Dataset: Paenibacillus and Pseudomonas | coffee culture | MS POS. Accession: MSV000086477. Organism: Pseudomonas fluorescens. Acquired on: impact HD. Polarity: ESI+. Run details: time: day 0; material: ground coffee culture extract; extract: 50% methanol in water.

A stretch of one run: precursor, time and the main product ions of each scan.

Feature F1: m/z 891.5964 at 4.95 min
big peaks (over 20%): 182.089,295.185,394.259,477.303,478.303,576.375,647.416. mid-size peaks (5 to 20%): 154.088,183.091,195.060,267.188,296.188,320.143,366.264,395.264,577.377,648.421,760.504.

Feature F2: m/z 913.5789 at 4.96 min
big peaks (over 20%): 913.581. mid-size peaks (5 to 20%): 320.145,366.263,479.353. small peaks (up to 5%): 182.088,253.171,295.186,321.150,367.265,433.233,477.304,478.305,480.359,592.443,593.445,800.489,801.495,911.575.

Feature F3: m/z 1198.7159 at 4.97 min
big peaks (over 20%): 1198.717. mid-size peaks (5 to 20%): 1195.685. small peaks (up to 5%): 195.059,295.184,478.304,496.315,576.371,577.371,584.349,665.422,666.427,667.429,778.512,779.521,892.599,1194.685,1196.537,1196.704.

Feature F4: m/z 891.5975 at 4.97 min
big peaks (over 20%): 182.089,295.185,394.261,477.303,478.305,576.375,647.416. mid-size peaks (5 to 20%): 154.091,183.092,245.165,282.162,296.187,366.265,367.224,395.260,577.376,648.417,760.496.

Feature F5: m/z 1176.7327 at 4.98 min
big peaks (over 20%): 295.183,394.261,477.300,495.310,576.375,577.379,594.387,665.425,666.431,778.512,779.515. mid-size peaks (5 to 20%): 395.267,478.303,583.343,595.390,667.430,891.601,892.602.

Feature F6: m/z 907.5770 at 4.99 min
big peaks (over 20%): 182.088,253.170,295.185,320.146,366.264,394.258,475.322,477.303,478.308,479.352,576.374,577.376,647.412. mid-size peaks (5 to 20%): 249.138,362.234,588.410,648.413,760.507.

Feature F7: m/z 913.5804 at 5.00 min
big peaks (over 20%): 913.580. small peaks (up to 5%): 182.087,183.091,253.170,295.184,296.186,320.145,366.266,477.307,478.302,479.355,480.357,499.285,592.443,754.485,800.496,801.496,911.560.

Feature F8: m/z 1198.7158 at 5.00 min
big peaks (over 20%): 1198.715. mid-size peaks (5 to 20%): 1195.702. small peaks (up to 5%): 394.262,478.308,495.310,576.374,577.380,595.391,665.428,666.428,667.441,778.519,779.518,892.593,893.609,1127.668,1194.692,1196.693.

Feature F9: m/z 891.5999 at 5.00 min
big peaks (over 20%): 182.089,295.185,394.262,477.302,478.306,576.376,647.414. mid-size peaks (5 to 20%): 154.088,183.090,267.187,296.189,577.379,648.412. small peaks (up to 5%): 155.091,366.261,395.262,479.309,760.499.

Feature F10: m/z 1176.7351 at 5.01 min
big peaks (over 20%): 295.184,394.259,477.303,495.311,576.373,577.373,594.386,665.424,666.428,778.512,779.512,891.600. mid-size peaks (5 to 20%): 182.089,395.265,512.300,583.344,595.390,892.601.

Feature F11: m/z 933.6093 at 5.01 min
big peaks (over 20%): 272.142,291.190,319.185,390.265,418.260,501.303,519.312,600.376,601.379,618.387,689.427,690.426,802.511. mid-size peaks (5 to 20%): 385.233,419.263,502.307,520.319,930.558.

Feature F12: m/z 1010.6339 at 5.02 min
big peaks (over 20%): 1010.633. mid-size peaks (5 to 20%): 1007.609,1008.595. small peaks (up to 5%): 86.049,120.043,195.058,275.124,291.159,320.145,459.225,477.307,521.365,576.369,581.381,897.539,951.523,1006.604,1008.028.

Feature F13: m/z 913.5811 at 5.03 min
big peaks (over 20%): 913.579. small peaks (up to 5%): 86.050,182.086,195.060,253.168,295.186,320.146,366.263,477.307,478.306,479.352,480.360,499.293,592.442,754.500,782.488,800.496,801.503.

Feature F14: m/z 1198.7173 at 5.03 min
big peaks (over 20%): 1198.718. mid-size peaks (5 to 20%): 1195.692. small peaks (up to 5%): 182.088,295.188,394.258,477.307,576.374,577.376,595.388,665.425,666.433,667.436,779.512,780.511,893.595,1127.674,1194.688,1196.688.

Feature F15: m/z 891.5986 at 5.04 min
big peaks (over 20%): 182.088,295.185,394.258,477.301,478.305,576.376,647.414. mid-size peaks (5 to 20%): 154.089,183.092,195.060,254.132,267.189,296.189,366.262,395.260,577.378,648.416. small peaks (up to 5%): 245.166.

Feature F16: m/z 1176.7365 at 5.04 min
big peaks (over 20%): 295.185,394.260,477.300,495.315,576.375,594.384,665.424,666.426,778.514,779.516. mid-size peaks (5 to 20%): 182.087,491.283,512.305,577.375,583.342,595.389,891.597,892.596.

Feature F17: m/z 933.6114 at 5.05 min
big peaks (over 20%): 291.191,319.186,320.147,390.264,418.260,501.301,503.355,519.316,520.317,600.379,618.385,689.427,690.423,802.507,929.564,930.546,930.589,931.563.

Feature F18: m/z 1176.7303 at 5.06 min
big peaks (over 20%): 295.185,394.260,477.302,495.313,576.376,577.378,594.386,665.424,666.425,778.512,779.516. mid-size peaks (5 to 20%): 182.090,491.282,512.301,583.347,595.389,667.432,891.600.

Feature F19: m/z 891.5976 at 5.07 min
big peaks (over 20%): 182.088,295.185,394.259,477.302,478.304,576.373,647.413. mid-size peaks (5 to 20%): 154.090,183.092,195.061,296.186,366.263,395.263,475.287,577.379,648.413,760.498,889.497.

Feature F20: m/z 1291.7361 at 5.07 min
big peaks (over 20%): 1291.745. mid-size peaks (5 to 20%): 477.303,670.400. small peaks (up to 5%): 195.062,295.184,576.376,577.383,723.327,759.428,760.497,792.504,872.546,1289.689.

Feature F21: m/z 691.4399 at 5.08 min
big peaks (over 20%): 348.217,349.217,376.214,377.209,419.256,447.253,448.255. mid-size peaks (5 to 20%): 163.004,195.058,221.140,277.135,337.092,560.338,561.345,688.405,689.362,689.420,689.464.

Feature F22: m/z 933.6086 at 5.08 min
big peaks (over 20%): 320.145,390.230,390.267,418.259,503.323,504.321,519.317,600.377,689.423,690.433,930.561,931.565. mid-size peaks (5 to 20%): 273.142,277.138,291.188,433.240,618.384,929.563.

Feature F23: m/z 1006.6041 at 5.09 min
big peaks (over 20%): 1006.604. small peaks (up to 5%): 195.054,295.192,377.172,388.214,389.216,394.261,457.199,475.286,570.319,571.326,576.373,670.403,671.407,893.521,894.523,1004.416,1004.557.

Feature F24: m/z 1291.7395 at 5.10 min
big peaks (over 20%): 1291.739. mid-size peaks (5 to 20%): 195.060. small peaks (up to 5%): 388.208,435.219,576.371,577.390,670.392,758.446,759.461,781.509,872.543,873.563,1287.703,1288.678,1288.763.

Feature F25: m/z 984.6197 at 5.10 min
big peaks (over 20%): 275.121,388.213,487.287,570.327,669.400. mid-size peaks (5 to 20%): 150.055,178.058,276.125,360.215,389.215,488.297,571.329,572.332,670.405,740.438. small peaks (up to 5%): 245.169,459.282,477.296.

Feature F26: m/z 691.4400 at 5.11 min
big peaks (over 20%): 348.216,349.216,376.213,377.216,447.253,448.256. mid-size peaks (5 to 20%): 163.011,195.059,221.139,245.164,277.132,337.083,405.143,419.257,560.349,688.336,688.466,689.473.

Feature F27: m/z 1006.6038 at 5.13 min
big peaks (over 20%): 1006.604. small peaks (up to 5%): 275.120,320.146,380.248,393.241,406.257,406.283,477.298,519.355,570.333,576.380,588.335,670.394,893.506,1003.617,1004.524,1004.591.

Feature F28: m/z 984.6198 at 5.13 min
big peaks (over 20%): 275.121,360.213,388.208,487.291,570.325,571.330,669.404,670.404. mid-size peaks (5 to 20%): 178.056,254.136,377.173,380.285,389.216,477.300,488.285,493.369,606.457,740.442.

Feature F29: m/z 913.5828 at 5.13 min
big peaks (over 20%): 913.581. mid-size peaks (5 to 20%): 195.062,249.140,253.166,295.180,320.144,366.268,433.238,479.352,480.357,592.439,593.452,873.006,910.539,911.559. small peaks (up to 5%): 250.145,321.157,367.267.

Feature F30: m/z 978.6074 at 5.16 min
big peaks (over 20%): 978.607. mid-size peaks (5 to 20%): 319.186,320.146. small peaks (up to 5%): 86.051,133.050,171.081,195.058,291.155,388.205,462.247,564.340,570.324,865.527,867.526,909.537,975.541,975.601,976.602.
